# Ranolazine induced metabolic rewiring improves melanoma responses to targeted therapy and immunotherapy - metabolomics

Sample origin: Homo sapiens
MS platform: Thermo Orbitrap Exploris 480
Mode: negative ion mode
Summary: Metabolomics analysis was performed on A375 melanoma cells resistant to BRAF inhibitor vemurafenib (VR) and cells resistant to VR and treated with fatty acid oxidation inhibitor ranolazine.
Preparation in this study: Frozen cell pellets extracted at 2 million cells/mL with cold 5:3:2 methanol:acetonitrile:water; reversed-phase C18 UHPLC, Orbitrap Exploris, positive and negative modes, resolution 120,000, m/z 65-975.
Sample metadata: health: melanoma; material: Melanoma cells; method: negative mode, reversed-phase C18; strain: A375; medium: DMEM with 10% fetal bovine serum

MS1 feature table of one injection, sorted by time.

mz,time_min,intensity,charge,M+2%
203.067,0.62,2.6e5,-,-
608.836,0.62,2.5e5,-,-
201.071,0.62,2.4e5,-,-
252.491,0.62,2.3e5,-,-
189.052,0.62,2.2e5,-,-
398.026,0.62,2.0e5,-,-
272.000,0.62,1.4e5,-,-
545.795,0.62,1.4e5,-,-
661.881,0.62,1.2e5,-,-
229.012,0.63,6.6e5,-,-
333.059,0.63,5.5e5,-,-
273.038,0.63,5.2e5,-,-
684.831,0.63,2.7e5,-,-
195.951,0.63,2.5e5,-,-
272.018,0.63,2.2e5,-,-
225.841,0.63,1.9e5,-,-
203.087,0.63,1.7e5,-,-
412.870,0.63,5.9e5,-,-
165.040,0.63,2.2e5,-,-
427.089,0.63,1.7e5,-,-
220.033,0.64,5.7e5,-,-
80.975,0.64,5.1e5,-,-
221.060,0.64,4.4e5,-,-
344.075,0.64,3.8e5,-,-
161.046,0.64,2.9e5,-,-
188.866,0.64,2.5e5,-,-
245.043,0.64,2.5e5,-,-
206.002,0.64,6.1e5,-,-
214.049,0.64,2.9e5,-,-
164.840,0.65,7.2e5,-,-
108.902,0.65,6.6e5,-,-
400.692,0.65,6.2e5,-,-
296.822,0.65,4.9e5,-,-
110.899,0.65,4.8e5,-,-
466.703,0.65,4.7e5,-,-
145.062,0.66,7.6e5,-,-
244.898,0.66,6.8e5,-,-
174.931,0.66,4.5e5,-,-
236.931,0.66,3.8e5,-,-
242.080,0.66,3.1e5,-,-
490.925,0.66,7.4e5,-,-
340.916,0.66,7.1e5,-,-
87.009,0.66,6.9e5,-,-
499.040,0.66,6.6e5,-,-
432.043,0.66,6.4e5,-,-
396.046,0.66,6.3e5,-,-
244.916,0.66,6.1e5,-,-
560.902,0.66,5.8e5,-,-
124.007,0.66,5.0e5,-,-
644.902,0.66,4.7e5,-,-
546.886,0.66,4.7e5,-,-
178.007,0.66,4.2e5,-,-
203.020,0.66,4.2e5,-,-
724.908,0.66,3.9e5,-,-
282.057,0.66,3.9e5,-,-
416.053,0.66,3.8e5,-,-
548.884,0.66,3.8e5,-,-
408.904,0.66,3.6e5,-,-
403.021,0.66,3.4e5,-,-
424.934,0.66,3.3e5,-,-
260.910,0.66,3.1e5,-,-
474.912,0.66,2.8e5,-,-
394.906,0.66,2.6e5,-,-
104.035,0.66,2.6e5,-,-
254.944,0.66,2.3e5,-,-
321.018,0.66,2.2e5,-,-
460.959,0.67,7.2e5,-,-
666.950,0.67,6.9e5,-,-
570.931,0.67,6.9e5,-,-
416.954,0.67,6.8e5,-,-
586.943,0.67,6.6e5,-,-
422.920,0.67,6.1e5,-,-
652.934,0.67,5.7e5,-,-
378.956,0.67,5.5e5,-,-
184.960,0.67,5.3e5,-,-
252.947,0.67,5.0e5,-,-
668.947,0.67,4.9e5,-,-
580.960,0.67,4.6e5,-,-
227.065,0.67,4.3e5,-,-
642.905,0.67,4.1e5,-,-
596.972,0.67,3.9e5,-,-
418.950,0.67,3.7e5,-,-
748.953,0.67,3.4e5,-,-
504.923,0.67,3.4e5,-,-
446.063,0.67,3.4e5,-,-
336.947,0.67,3.3e5,-,-
436.915,0.67,3.1e5,-,-
156.028,0.67,3.1e5,-,-
750.950,0.67,3.1e5,-,-
219.045,0.67,3.1e5,-,-
438.912,0.67,3.0e5,-,-
600.921,0.67,3.0e5,-,-
424.917,0.67,3.0e5,-,-
490.907,0.67,2.8e5,-,-
200.955,0.67,2.8e5,-,-
662.963,0.67,2.8e5,-,-
678.975,0.67,2.8e5,-,-
296.953,0.67,2.6e5,-,-
462.956,0.67,2.6e5,-,-
556.915,0.67,2.4e5,-,-
